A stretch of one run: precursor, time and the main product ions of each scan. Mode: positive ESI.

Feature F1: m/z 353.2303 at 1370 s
105.0701 [69]; 107.0528 [20]; 109.0967 [24]; 113.0163 [39]; 131.0830 [23]; 135.0609 [14]; 137.0393 [37]; 141.0513 [33]; 143.0597 [12]; 149.0877 [11]; 152.9048 [15]; 153.0548 [20]; 164.0127 [30]; 165.0766 [63]; 167.0641 [45]; 179.0700 [60]; 181.0818 [45]; 183.0552 [31]; 189.0012 [28]; 189.0417 [23]; 197.0755 [41]; 204.9234 [36]; 205.0756 [74]; 206.1028 [17]; 211.0874 [19]; 219.0904 [100]; 219.7953 [14]; 223.0901 [29]; 228.0369 [16]; 228.0830 [26]; 235.1154 [53]; 253.1381 [18]; 261.1781 [15]; 283.1225 [12]; 300.1806 [14]; 301.1854 [21]

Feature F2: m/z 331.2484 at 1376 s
103.0532 [8]; 105.0699 [55]; 106.0736 [10]; 107.0847 [100]; 108.0878 [14]; 109.0604 [11]; 109.1027 [23]; 111.0801 [11]; 112.0518 [5]; 114.8683 [3]; 117.0679 [20]; 117.0958 [6]; 118.0755 [5]; 119.0858 [77]; 120.0878 [9]; 121.1011 [73]; 123.1169 [5]; 124.0862 [3]; 128.0570 [9]; 129.0695 [10]; 131.0857 [14]; 133.0993 [14]; 135.0693 [4]; 135.1128 [15]; 136.0694 [4]; 139.1125 [7]; 145.0954 [5]; 146.0964 [4]; 147.1142 [15]; 157.0984 [8]; 159.0755 [5]; 159.1127 [4]; 170.8741 [8]; 173.1379 [8]; 214.8613 [5]; 215.8571 [6]

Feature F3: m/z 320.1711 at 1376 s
100.0497 [100]; 100.1167 [5]; 100.9011 [6]; 101.0524 [15]; 101.0815 [4]; 107.0478 [20]; 112.9608 [21]; 115.0043 [12]; 125.0534 [13]; 126.0643 [31]; 128.9646 [3]; 137.0611 [20]; 141.0691 [22]; 149.0586 [28]; 149.0936 [5]; 162.9029 [20]; 171.0357 [4]; 187.7895 [4]; 200.8531 [30]; 202.9111 [7]; 217.1003 [23]; 218.9542 [19]; 220.9099 [26]; 220.9804 [5]; 236.1191 [3]; 254.8149 [15]; 291.2166 [4]; 308.1023 [3]

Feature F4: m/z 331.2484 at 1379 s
103.0528 [4]; 105.0706 [72]; 106.0696 [5]; 107.0856 [100]; 108.0918 [12]; 109.1021 [53]; 110.1039 [5]; 111.0789 [6]; 111.1062 [5]; 112.9491 [3]; 116.0610 [11]; 116.8799 [3]; 117.0641 [4]; 119.0842 [25]; 121.1003 [38]; 122.1052 [5]; 123.0794 [12]; 125.0974 [5]; 128.0589 [12]; 130.0808 [12]; 131.9544 [11]; 132.0901 [7]; 133.1084 [3]; 134.1005 [11]; 134.1328 [4]; 135.1145 [27]; 137.0934 [4]; 141.0779 [3]; 143.0758 [3]; 145.1002 [8]; 147.0978 [3]; 149.1344 [13]; 160.8806 [5]; 161.0187 [5]; 225.0902 [7]; 241.1449 [5]

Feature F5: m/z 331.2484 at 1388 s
105.0724 [24]; 107.0847 [65]; 108.0902 [10]; 109.1032 [62]; 117.0682 [28]; 119.0098 [5]; 119.0858 [55]; 121.1020 [56]; 131.0831 [100]; 131.1647 [9]; 133.1004 [16]; 135.1161 [30]; 135.1496 [7]; 136.9987 [4]; 137.0936 [34]; 137.1465 [5]; 140.8774 [5]; 144.9352 [28]; 145.1042 [38]; 145.1439 [11]; 156.8840 [32]; 159.9926 [9]; 161.0999 [6]; 169.0887 [8]; 179.2040 [17]; 181.8721 [22]; 204.9033 [32]; 226.8947 [17]; 256.8254 [50]; 257.0733 [7]; 263.8916 [14]; 271.7414 [5]; 311.7813 [5]; 318.7416 [5]; 323.4018 [22]; 326.7322 [5]

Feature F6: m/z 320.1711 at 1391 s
100.0463 [100]; 111.8520 [8]; 117.0835 [5]; 118.9248 [5]; 126.0637 [13]; 140.9526 [11]; 152.9020 [6]; 155.0459 [7]; 164.0707 [9]; 164.1314 [4]; 165.1317 [4]; 196.8648 [94]; 196.9574 [8]; 197.0357 [5]; 202.9010 [9]; 215.8603 [12]; 220.8869 [11]; 220.9253 [13]; 222.1033 [4]; 222.1281 [4]; 228.2124 [4]; 244.8714 [11]; 304.1844 [5]; 315.1645 [4]

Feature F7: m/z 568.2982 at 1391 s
100.0480 [100]; 100.1108 [7]; 101.0552 [4]; 106.0989 [3]; 117.0595 [25]; 151.1762 [2]; 207.0718 [3]; 227.7543 [2]; 238.1371 [12]; 257.8816 [2]; 274.0080 [15]; 293.0453 [4]; 301.1373 [7]; 301.3655 [3]; 311.1443 [15]; 332.0750 [9]; 341.0099 [6]; 342.1375 [6]; 342.9997 [8]; 343.0949 [3]; 354.0441 [3]; 362.9731 [4]; 450.7447 [25]; 454.7011 [6]; 495.4749 [3]; 528.2859 [6]; 535.2458 [3]; 538.8383 [4]; 542.7127 [6]; 542.7697 [4]

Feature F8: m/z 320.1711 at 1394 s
100.0518 [100]; 101.0461 [49]; 124.0075 [13]; 125.0594 [21]; 128.8779 [59]; 131.0070 [86]; 145.8411 [12]; 150.0541 [44]; 159.9047 [19]; 166.0865 [58]; 166.1211 [15]; 171.0696 [36]; 180.0198 [10]; 202.9098 [28]; 214.0521 [92]; 230.9795 [11]; 233.9010 [42]; 256.7476 [11]; 263.1993 [10]; 267.2921 [10]; 290.2165 [19]; 301.3484 [16]; 301.9601 [11]; 313.1555 [13]

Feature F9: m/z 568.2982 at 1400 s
100.0479 [100]; 101.0504 [38]; 101.1171 [7]; 102.0679 [3]; 105.8725 [3]; 124.0339 [3]; 129.1007 [6]; 138.0570 [8]; 143.0741 [5]; 161.0841 [12]; 199.0494 [27]; 199.1503 [3]; 255.1063 [32]; 269.1318 [11]; 286.3238 [3]; 317.1608 [23]; 352.7605 [7]; 359.0976 [3]; 369.6531 [3]; 391.3485 [3]; 406.8284 [3]; 410.1821 [11]; 436.7530 [6]; 440.2570 [15]; 505.7561 [3]; 523.2849 [5]; 523.3645 [3]; 566.0833 [3]

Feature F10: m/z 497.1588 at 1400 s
100.9406 [8]; 109.0990 [39]; 138.0852 [4]; 139.1300 [8]; 153.8130 [4]; 210.0973 [14]; 242.8195 [6]; 243.2494 [5]; 265.3070 [4]; 278.9594 [68]; 284.1458 [21]; 284.1937 [6]; 287.9793 [19]; 297.0085 [4]; 304.0946 [10]; 304.1345 [6]; 304.8963 [5]; 334.1367 [100]; 335.1439 [57]; 336.1391 [30]; 336.8026 [4]; 353.8718 [4]; 358.0738 [17]; 358.1432 [4]; 359.1090 [7]; 374.9106 [5]; 407.4083 [4]; 423.1799 [4]; 427.9390 [4]; 429.4087 [4]; 454.1400 [7]; 456.5321 [4]; 497.1594 [17]

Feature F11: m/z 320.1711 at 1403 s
100.0472 [100]; 108.9737 [11]; 109.0652 [16]; 119.0640 [10]; 123.0870 [29]; 124.9544 [34]; 125.0561 [27]; 127.0309 [36]; 134.9869 [7]; 135.0149 [5]; 136.1258 [24]; 160.9177 [24]; 170.8058 [22]; 185.1508 [6]; 200.9308 [23]; 224.1217 [5]; 314.3114 [6]

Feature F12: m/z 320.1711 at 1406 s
100.0472 [100]; 100.9870 [10]; 101.0497 [28]; 117.9294 [10]; 118.0858 [9]; 123.0785 [15]; 126.0626 [36]; 136.9303 [31]; 150.0382 [5]; 173.0029 [10]; 175.9260 [23]; 182.9192 [13]; 189.9258 [13]; 189.9786 [7]; 202.9029 [35]; 228.0676 [7]; 228.8829 [30]; 229.0837 [8]; 263.8730 [4]

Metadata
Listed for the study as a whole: mouse, rat, dog, Homo sapiens
Acquired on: 6530 QTOF
Run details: time: 4 hours; material: liver microsomes
Title: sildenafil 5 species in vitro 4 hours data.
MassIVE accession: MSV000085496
